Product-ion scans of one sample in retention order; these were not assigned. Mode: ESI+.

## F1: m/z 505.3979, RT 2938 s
108.0443,21% 125.1512,11% 159.1198,11% 222.0852,59% 224.1037,14% 350.3406,100% 354.9483,13% 431.2339,13% 442.1289,13% 499.2261,17%

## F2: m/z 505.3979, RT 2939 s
282.1401,100% 342.9407,85% 350.3874,32% 351.2551,56% 354.8123,10% 407.3706,44% 451.4694,40% 461.2848,20% 473.5043,75% 487.3259,45%

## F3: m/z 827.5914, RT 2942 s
102.0548,11% 104.1068,4% 124.9996,5% 184.0728,100% 185.0764,12% 186.0769,2%

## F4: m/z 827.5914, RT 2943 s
184.1312,14% 324.3244,8% 348.3270,3% 361.2978,2% 525.3456,4% 542.2742,7% 583.5378,27% 729.6287,2% 782.6354,11% 809.6487,100%

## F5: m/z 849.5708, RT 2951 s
578.3441,19% 651.6049,77% 652.5544,58% 653.7631,50% 654.5990,100% 664.3752,23% 751.4535,57% 762.7036,18% 790.5842,26% 804.5951,54%

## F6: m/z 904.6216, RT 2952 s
98.0597,17% 184.0726,26% 209.8721,8% 262.0499,14% 270.0706,9% 341.3037,20% 385.2744,24% 523.3156,8% 580.8881,8% 651.5345,100%

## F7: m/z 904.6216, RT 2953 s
262.2479,9% 534.5552,15% 644.6992,8% 651.6401,12% 683.0577,6% 764.5720,13% 845.5582,10% 846.6189,100% 851.8708,8% 886.2928,6%

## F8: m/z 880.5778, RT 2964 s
183.9315,100% 460.2939,8% 488.4194,7% 568.6171,4% 570.2948,11% 595.0537,10% 600.6578,16% 625.3580,16% 793.6265,71% 837.6931,13%

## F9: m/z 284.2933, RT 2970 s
80.0444,1% 136.0803,2% 185.1703,2% 186.1631,4% 221.1712,1% 242.2603,1% 249.2406,12% 266.2823,8% 267.3188,21% 284.2961,100%

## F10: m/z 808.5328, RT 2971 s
125.0000,8% 184.0728,100% 185.0766,26% 186.0772,14% 187.0790,2%

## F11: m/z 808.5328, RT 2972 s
184.0578,100% 185.1397,12% 578.4753,9% 624.6210,60% 627.5468,14% 652.6228,63% 668.5181,63% 748.7322,25% 791.7864,44% 792.6285,54%

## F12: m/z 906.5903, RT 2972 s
184.0084,100% 273.9913,16% 428.9608,23% 666.2695,26% 683.3939,23% 720.4543,27% 724.7158,16% 735.4493,16% 886.3755,24% 889.6066,25%

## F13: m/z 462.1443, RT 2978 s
149.0444,24% 150.0434,7% 167.0547,5% 197.0209,10% 223.0654,4% 341.0165,20% 342.0177,66% 359.0276,37% 360.0280,100% 430.0878,26%

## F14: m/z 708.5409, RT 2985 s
124.9995,2% 184.0729,100% 185.0765,25% 186.0772,10%

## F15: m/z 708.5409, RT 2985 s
184.0221,100% 184.9927,32% 186.0089,12%

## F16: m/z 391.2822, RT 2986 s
149.1864,56% 195.0020,31% 197.0994,28% 233.2391,12% 265.0605,12% 279.0652,100% 301.2057,12% 323.3106,41% 350.2681,61% 373.4485,57%

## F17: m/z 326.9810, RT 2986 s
310.9622,1% 311.9595,1% 326.9830,100%

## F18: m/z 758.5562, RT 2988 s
183.9956,100% 185.1500,24% 185.9911,9% 312.2154,3% 429.1031,7% 519.3615,4% 702.2711,5% 723.0059,3% 739.9347,5% 740.9241,3%

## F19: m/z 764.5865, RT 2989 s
95.0853,4% 109.1000,3% 184.0729,100% 266.2841,8% 341.0022,5% 370.2703,4% 579.5231,14% 623.4975,11% 651.5100,3% 666.4630,7%

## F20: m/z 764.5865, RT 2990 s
184.0656,26% 401.3151,23% 446.8452,15% 579.6411,30% 623.6167,41% 666.5508,87% 667.4525,17% 708.5929,19% 746.6775,100% 747.4904,26%

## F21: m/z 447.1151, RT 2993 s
149.0230,17% 149.0445,28% 151.0413,9% 341.0200,11% 342.0153,14% 343.0150,53% 359.0279,15% 360.0295,16% 361.0249,100% 431.0847,11%

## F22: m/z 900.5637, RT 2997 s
528.3738,21% 640.4600,15% 651.3582,15% 715.5717,100% 716.9863,20% 760.3861,25% 813.3934,26% 848.9293,17% 881.8074,27% 882.6832,30%

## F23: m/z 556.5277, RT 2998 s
274.9555,28% 350.1559,6% 465.4416,12% 500.2973,100% 501.3286,49% 528.7648,68% 538.7164,16%

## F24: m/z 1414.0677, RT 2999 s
706.6211,91% 707.5672,100% 708.5444,22% 720.5832,12% 721.6152,17% 722.5400,3% 889.7024,5% 890.6681,7% 891.7134,3% 1354.2048,4%

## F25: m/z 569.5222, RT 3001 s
284.7087,47% 302.3779,12% 385.2899,35% 522.3895,25% 535.6498,17% 551.6057,100% 558.3802,26%

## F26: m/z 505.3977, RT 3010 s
123.0947,28% 163.0346,22% 341.3491,82% 343.4028,41% 352.2662,13% 487.5132,100% 488.3818,31%

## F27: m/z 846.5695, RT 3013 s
341.3250,16% 504.5544,16% 603.6700,16% 651.4006,17% 661.5645,100% 674.5463,19% 759.6432,22% 787.7460,18% 788.6263,19% 828.5291,25%

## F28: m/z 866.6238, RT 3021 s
603.6829,24% 652.6440,9% 663.6266,7% 681.5292,27% 768.5098,6% 807.9177,22% 808.6996,100% 848.0680,6% 848.7327,17% 857.5494,5%

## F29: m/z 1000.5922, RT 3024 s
376.1165,24% 377.4438,34% 541.4620,44% 613.4812,16% 651.8025,27% 690.5049,27% 806.6239,40% 882.6472,15% 943.0189,24% 982.7184,100%

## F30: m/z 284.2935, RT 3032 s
102.0871,5% 137.1833,6% 213.1942,4% 247.2629,7% 248.2145,55% 249.2504,44% 265.2770,5% 266.3325,100% 267.2718,83% 268.2925,4%

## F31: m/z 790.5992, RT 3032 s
95.0855,8% 184.0728,100% 255.2741,5% 341.3028,17% 352.2645,8% 605.5399,13% 649.5178,9% 651.5330,7% 692.5551,32% 710.5775,5%

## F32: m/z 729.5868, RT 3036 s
184.0704,47% 241.0493,1% 336.9227,6% 670.6179,16% 681.8416,2% 711.6213,8% 729.5770,100%

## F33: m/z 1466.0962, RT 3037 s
98.9841,4% 124.9996,11% 184.0730,100% 185.0766,12% 186.0773,3%

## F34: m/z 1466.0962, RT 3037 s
732.7051,97% 733.5923,100% 734.5236,22% 746.6644,13% 747.6411,16% 748.6415,3% 915.6464,5% 916.6775,7% 1406.1309,4% 1407.1255,2%

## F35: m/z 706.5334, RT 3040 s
184.0484,100% 428.7384,3%

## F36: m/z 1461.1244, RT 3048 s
635.6911,9% 729.6290,61% 730.3387,20% 732.6155,76% 733.5543,19% 745.4529,4% 746.7729,9% 856.5629,20% 915.7345,100% 1176.4119,3%

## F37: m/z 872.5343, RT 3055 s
120.9659,21% 124.0367,8% 222.0134,100% 443.2524,2% 487.2207,2% 651.5337,9% 673.5153,21%

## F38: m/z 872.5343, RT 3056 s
221.9256,86% 588.3119,2% 651.6354,18% 673.5670,85% 687.6407,3% 771.5398,100%

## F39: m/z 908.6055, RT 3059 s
132.1757,7% 158.9209,6% 395.1327,21% 396.1368,17% 414.1508,7% 418.7956,6% 503.3588,6% 735.4315,8% 736.4326,100% 747.7721,8%

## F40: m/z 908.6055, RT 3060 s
282.9215,10% 628.5764,4% 648.6535,7% 649.5393,36% 650.5455,4% 723.6221,5% 735.5371,11% 736.4688,100% 821.5612,4% 890.6451,4%

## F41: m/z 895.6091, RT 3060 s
568.5358,97% 574.3385,35% 589.2095,41% 635.7450,84% 651.6292,100% 713.7620,79% 758.6324,51% 794.2804,88% 797.5796,63% 853.2971,84%

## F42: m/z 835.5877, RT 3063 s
184.1257,100% 185.1180,45% 186.1096,9% 613.6169,10% 627.6342,8% 650.6041,58% 651.2096,20% 679.7070,9% 738.7588,10% 748.5713,11%

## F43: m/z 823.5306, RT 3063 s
176.9917,4% 195.0022,100% 196.0057,15% 197.0064,11% 341.3037,3% 342.3066,4% 629.5402,8% 649.5131,2% 650.5153,3% 651.5214,22%

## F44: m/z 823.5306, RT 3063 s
195.0337,5% 629.5886,9% 649.6127,13% 650.5639,17% 651.5339,100% 669.6823,3%

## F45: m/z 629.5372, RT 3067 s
159.1289,8% 177.1431,10% 201.0988,5% 203.2433,5% 269.1504,34% 341.3257,49% 342.2496,100% 343.3234,43% 344.2179,5% 502.1559,5%

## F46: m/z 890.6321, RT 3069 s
650.6263,5% 671.6453,7% 705.7572,8% 706.4829,6% 707.5364,100% 708.5555,5% 749.5984,4% 830.2552,5% 831.4683,59% 832.5773,14%

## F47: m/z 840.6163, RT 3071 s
101.9361,7% 184.0729,100% 207.0501,9% 218.0573,24% 226.1514,9% 248.0287,7% 511.0371,7% 585.3651,8% 655.5466,15% 657.3824,86%

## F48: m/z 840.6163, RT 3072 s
184.0642,5% 653.5974,37% 654.5792,17% 655.5547,100% 656.2621,6% 657.3767,43% 658.7186,5% 699.5867,10% 742.6604,6% 781.3821,54%

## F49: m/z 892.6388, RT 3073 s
385.1751,5% 521.2136,6% 564.3038,22% 608.3456,9% 707.4381,30% 709.4374,17% 833.4718,20% 834.5984,100% 835.3041,7% 874.6920,11%

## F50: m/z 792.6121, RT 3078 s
184.0430,7% 185.1528,8% 465.1271,29% 509.3112,44% 623.7277,100% 630.6648,10% 653.5261,16% 691.5531,15% 692.8986,8% 694.6754,26%

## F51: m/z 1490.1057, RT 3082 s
732.5832,92% 733.6262,2% 746.6185,14% 758.5828,100% 759.2882,4% 772.7079,15% 915.7035,5% 941.6638,8% 1431.0796,6%

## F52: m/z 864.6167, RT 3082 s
183.9799,42% 242.2618,16% 328.2755,16% 341.2430,17% 494.2863,18% 625.6885,100% 679.4125,37% 723.5804,40% 743.6556,17% 846.6165,23%

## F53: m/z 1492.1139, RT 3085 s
683.6729,24% 722.7875,10% 733.6172,42% 746.6303,33% 747.8901,26% 758.5171,41% 759.6174,100% 760.5375,12% 884.5645,8% 1404.2511,12%

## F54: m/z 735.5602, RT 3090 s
124.9995,7% 184.0728,100% 185.0765,31% 186.0772,22% 187.0805,3%

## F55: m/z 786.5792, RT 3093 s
124.9995,5% 184.0729,100% 185.0765,40% 186.0772,42% 187.0807,9%

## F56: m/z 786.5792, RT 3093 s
183.9995,100% 184.9351,51% 186.0819,70% 187.0895,10% 481.5356,3% 499.3791,4% 530.4261,3% 645.7354,4% 649.5627,4% 743.7195,5%

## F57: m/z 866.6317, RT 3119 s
184.0105,100% 480.4440,39% 563.0255,12% 648.6976,9% 659.7640,17% 666.5449,14% 683.4415,42% 746.2203,10% 807.5411,100% 849.4598,43%

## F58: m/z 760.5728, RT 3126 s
183.9539,100% 184.9986,29% 186.0122,10% 367.1791,3% 368.1762,2% 503.4702,5% 524.4136,2%

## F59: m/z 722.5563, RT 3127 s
184.0866,100% 185.0278,39% 186.0174,9% 299.8759,2% 574.3926,11% 624.6805,9% 643.5022,12%

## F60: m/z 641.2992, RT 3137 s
255.3094,3% 267.3080,70% 283.3414,20% 284.3337,7% 311.3674,6% 340.0013,25% 340.7629,2% 622.3434,3% 624.1962,100% 624.9301,5%

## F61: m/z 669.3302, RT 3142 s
280.3023,44% 312.3152,48% 338.3482,48% 371.3328,51% 410.3299,50% 466.5097,44% 545.6579,54% 609.3701,42% 625.7383,50% 652.4651,100%

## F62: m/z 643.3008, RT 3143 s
251.1807,3% 265.9378,2% 267.2661,38% 269.2661,7% 340.0309,7% 342.0458,7% 369.3474,3% 608.6965,3% 623.9392,3% 626.2031,100%

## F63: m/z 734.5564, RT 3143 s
184.0131,100% 185.0688,22% 186.0336,8%

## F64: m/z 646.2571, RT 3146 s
285.9417,3% 311.2889,5% 387.4220,3% 394.7377,4% 501.9203,3% 646.2567,100%

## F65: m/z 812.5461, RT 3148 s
183.9912,5% 627.5845,62% 671.5472,81% 689.5026,8% 714.5653,9% 769.4326,100% 770.1216,4%

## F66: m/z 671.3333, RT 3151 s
181.7839,15% 226.1955,30% 490.9427,84% 573.4512,41% 608.4747,100% 628.0722,38%

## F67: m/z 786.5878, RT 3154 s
183.9486,100% 185.0552,31% 186.0064,6% 393.2637,2% 523.3090,3% 645.5434,26% 743.4965,36%

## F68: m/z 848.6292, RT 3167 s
184.0926,39% 402.3553,41% 619.2207,13% 641.4359,21% 664.4193,50% 668.5255,100% 707.4150,77% 830.7792,81%

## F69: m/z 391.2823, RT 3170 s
148.9485,67% 167.0520,21% 261.2459,10% 279.1162,100%

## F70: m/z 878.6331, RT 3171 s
183.9631,100% 506.3843,79% 540.1599,52% 729.4248,29% 780.4683,45% 791.5228,94% 818.2084,68% 860.7224,87% 870.1119,60%

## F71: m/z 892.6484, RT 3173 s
564.1509,11% 608.2780,9% 669.3920,8% 686.7285,7% 707.7148,11% 708.8228,20% 709.4620,100% 831.7349,7% 833.4818,44% 875.2339,8%

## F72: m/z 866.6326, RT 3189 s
528.3180,44% 533.6157,39% 611.0132,33% 683.6157,43% 725.5726,100% 769.4891,35% 784.6343,29% 807.1085,83% 808.4655,34% 810.5269,65%

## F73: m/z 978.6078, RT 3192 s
298.1826,9% 369.3509,9% 512.4415,11% 522.5955,9% 608.4958,14% 655.5131,12% 784.6245,100% 806.5497,9% 920.7133,10% 960.6770,50%

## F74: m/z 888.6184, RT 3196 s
262.1181,7% 282.9992,40% 606.4675,11% 628.5297,10% 645.4774,6% 703.6230,40% 806.6682,100% 829.5243,11% 845.5905,22% 870.5189,13%

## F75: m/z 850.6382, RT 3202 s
184.1571,13% 388.1823,15% 489.4470,64% 563.2851,58% 569.3071,97% 577.6176,16% 665.7363,100% 667.6479,19% 778.8606,20% 814.5784,54%

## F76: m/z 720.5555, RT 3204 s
183.9576,100% 185.0390,19% 185.9704,11% 363.2930,5% 579.5216,15% 675.6864,2% 702.5811,5%

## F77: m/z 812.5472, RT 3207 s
184.0583,100% 185.0138,21% 186.0441,12% 207.9731,8% 605.7574,8% 627.6687,18% 671.6123,27% 714.5310,29% 725.6119,6% 769.6121,17%

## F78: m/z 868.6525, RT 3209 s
448.2896,9% 515.4261,11% 558.4318,15% 572.4409,8% 602.4929,8% 720.6815,12% 727.7228,90% 809.6196,34% 844.5161,12% 868.6422,100%

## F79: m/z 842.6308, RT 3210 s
655.6573,10% 656.5817,17% 657.5837,100% 701.5732,11% 744.6777,4% 783.4933,3% 784.6384,4%

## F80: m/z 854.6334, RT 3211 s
496.5078,14% 544.4418,12% 627.3733,10% 663.2501,11% 669.9003,5% 705.1721,4% 744.7590,46% 756.4760,100%

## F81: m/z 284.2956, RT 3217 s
97.1350,2% 151.1440,2% 165.1497,3% 166.1570,5% 171.1512,4% 200.2365,3% 213.1924,4% 214.1896,2% 249.2542,38% 267.3021,100%

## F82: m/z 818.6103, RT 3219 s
184.0034,100% 635.5406,12% 759.5060,58%

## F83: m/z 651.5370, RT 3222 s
169.0469,10% 171.0598,9% 183.1318,9% 185.0650,9% 197.0736,8% 201.1107,9% 211.0706,8% 267.1855,11% 341.3000,100% 367.2473,17%

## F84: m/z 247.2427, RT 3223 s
121.1102,29% 135.1099,94% 137.1656,18% 151.1385,24% 163.1693,100% 177.1609,29% 191.2213,42% 205.1941,17% 229.1644,42% 230.2755,18%

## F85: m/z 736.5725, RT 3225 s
184.0120,100% 185.0294,28% 186.0288,11%

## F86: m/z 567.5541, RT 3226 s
229.2019,17% 239.3035,12% 265.2613,13% 285.1943,12% 313.3627,20% 339.4083,57% 509.6696,100% 531.5914,8% 537.6893,8% 549.7066,88%

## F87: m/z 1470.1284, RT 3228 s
734.6990,81% 735.6177,100% 736.5736,25% 748.6421,12% 749.6444,15% 750.6281,4% 917.7037,5% 918.6927,7% 1410.1395,4% 1411.1127,2%

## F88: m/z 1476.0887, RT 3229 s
734.5719,81% 736.8752,9% 737.6355,20% 738.5806,15% 740.5575,9% 742.5547,100% 748.7307,18% 756.6269,6% 917.6327,7% 925.6803,8%

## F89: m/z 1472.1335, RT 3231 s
124.9995,4% 184.0729,100% 185.0765,22% 186.0772,12%

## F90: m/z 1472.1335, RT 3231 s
370.3329,8% 735.6605,78% 736.6818,92% 737.7208,100% 738.9041,11% 748.7756,11% 749.5642,10% 750.4357,18% 751.7725,7% 1413.2407,10%

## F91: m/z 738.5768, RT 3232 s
124.9995,3% 184.0729,100% 185.0765,42% 186.0772,44% 187.0806,9%

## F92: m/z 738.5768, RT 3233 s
183.9517,100% 185.0043,49% 186.0567,40% 187.0801,11%

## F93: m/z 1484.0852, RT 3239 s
734.7788,98% 735.7579,89% 736.6335,100% 737.7878,28% 747.6394,17% 748.7688,18% 753.6097,30% 797.7021,7% 1119.3184,20% 1274.5233,6%

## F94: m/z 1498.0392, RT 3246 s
734.6656,33% 735.6395,68% 736.6238,89% 748.4836,68% 749.5446,100% 750.5730,60% 760.6781,38% 761.6096,56% 762.6713,69% 763.6375,41%

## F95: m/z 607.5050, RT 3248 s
137.0711,33% 140.8899,37% 173.1626,41% 197.1103,42% 221.0387,45% 281.2825,100% 367.2763,26% 481.3364,64% 489.4091,85% 589.6989,40%

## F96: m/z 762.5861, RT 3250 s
183.9798,100% 184.9767,31% 185.9875,14%

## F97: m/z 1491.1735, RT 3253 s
731.5935,55% 745.7334,3% 756.6841,3% 760.5902,74% 774.6542,9% 943.5922,100% 1432.1310,2%

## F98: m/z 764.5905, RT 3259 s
124.9996,4% 184.0729,100% 185.0765,42% 186.0772,45% 187.0807,10%

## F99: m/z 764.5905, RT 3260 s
183.9892,100% 185.0692,34% 186.0554,37% 187.0675,11% 479.1957,4% 507.5430,13% 585.3917,4% 623.6035,23% 666.6144,3% 746.5861,5%

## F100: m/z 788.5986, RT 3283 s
184.0391,100% 185.0581,29% 186.0617,12% 523.3414,3% 577.6987,3% 603.5659,2% 605.6311,5% 651.5320,7% 660.4711,5% 690.6376,5%

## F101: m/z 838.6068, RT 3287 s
184.0103,100% 185.0080,25% 186.0510,17% 262.0466,5% 570.9542,4% 651.4211,4% 653.7570,3%

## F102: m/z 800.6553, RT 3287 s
164.9543,2% 166.9802,2% 184.0729,100% 185.0768,22% 186.0765,7% 198.0884,44% 448.6739,2% 659.5315,5% 702.9990,2% 757.5040,5%

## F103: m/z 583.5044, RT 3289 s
211.0562,19% 279.3053,21% 289.2119,24% 341.2220,26% 387.4417,16% 473.9261,18% 475.5706,16% 481.7157,35% 491.5353,23% 565.6291,100%

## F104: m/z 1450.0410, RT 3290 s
361.2901,11% 364.2381,33% 365.2879,25% 584.5638,12% 724.5602,65% 725.5387,100% 726.6207,62% 947.0837,10% 947.9180,24% 948.8279,21%

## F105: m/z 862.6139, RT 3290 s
184.0144,100% 185.1172,38% 186.0589,7% 651.6172,33% 656.4788,6% 677.6310,10% 678.6365,5% 695.6312,5% 841.1553,5% 844.8683,11%

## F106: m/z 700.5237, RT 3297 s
375.1541,4% 390.4057,7% 603.4277,5% 682.6652,2% 698.3121,6% 700.5336,100%

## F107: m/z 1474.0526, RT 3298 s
364.1960,16% 385.3847,7% 390.2845,7% 598.5060,8% 724.6227,36% 737.7455,13% 750.6157,100% 869.5977,8% 872.8389,9% 972.9391,30%

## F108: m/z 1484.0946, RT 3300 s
551.4065,8% 693.5295,9% 720.6876,8% 734.6853,11% 735.8098,27% 748.5959,37% 749.7228,29% 760.6919,100% 809.6377,9% 1362.5508,9%

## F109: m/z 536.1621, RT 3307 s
149.0445,63% 167.0550,14% 221.0837,14% 223.0629,12% 281.0504,78% 299.0609,100% 341.0168,10% 344.9754,26% 359.0276,16% 415.0353,39%

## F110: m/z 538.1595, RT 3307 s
149.0445,81% 281.0504,70% 282.0509,29% 283.0476,74% 299.0609,80% 300.0616,41% 301.0581,95% 346.9732,22% 361.0253,20% 417.0337,100%

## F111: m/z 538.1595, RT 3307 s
99.9946,32% 138.1670,89% 226.2564,100%

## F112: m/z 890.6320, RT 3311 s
601.5222,7% 604.7078,5% 613.2419,2% 629.6942,6% 651.6111,11% 705.6636,65% 749.6903,14% 802.1917,4% 808.6967,100% 872.6776,11%

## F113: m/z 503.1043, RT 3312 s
149.0445,100% 167.0549,21% 221.0835,20% 239.0943,9% 281.0503,53% 299.0608,67% 341.0167,12% 344.9752,41% 359.0275,18% 415.0351,36%

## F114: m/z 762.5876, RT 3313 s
166.1797,12% 184.1369,100% 185.1273,10% 350.3126,3% 378.3980,7% 477.3452,4%

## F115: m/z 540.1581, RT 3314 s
149.0444,75% 151.0411,52% 283.0474,81% 285.0443,31% 299.0607,26% 300.0614,26% 301.0579,100% 302.0587,31% 303.0553,40% 419.0316,45%

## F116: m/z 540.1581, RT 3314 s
283.1067,18% 284.0618,8% 285.1051,7% 297.2586,4% 302.0017,3% 456.5281,3% 507.2423,34% 522.2255,7% 523.1835,100% 524.0447,3%

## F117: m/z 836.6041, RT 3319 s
184.0430,100% 613.8954,6% 624.3050,4% 652.6688,4% 674.3846,14% 705.5812,5% 776.4584,4% 777.5963,43% 784.6566,4% 818.5502,5%

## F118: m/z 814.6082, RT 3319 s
124.9995,4% 184.0729,100% 185.0766,38% 186.0772,38% 187.0806,8%

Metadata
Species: Mus musculus
Instrument: LTQ Orbitrap Velos
This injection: treatment: wild-type West Nile virus; time: 1 days; method: LC-MS/MS lipidomics, positive mode, C18 150 mm; strain: C57BL/6J; material: brain cortex; extract: MPLEx chloroform/methanol, lipid phase
Project: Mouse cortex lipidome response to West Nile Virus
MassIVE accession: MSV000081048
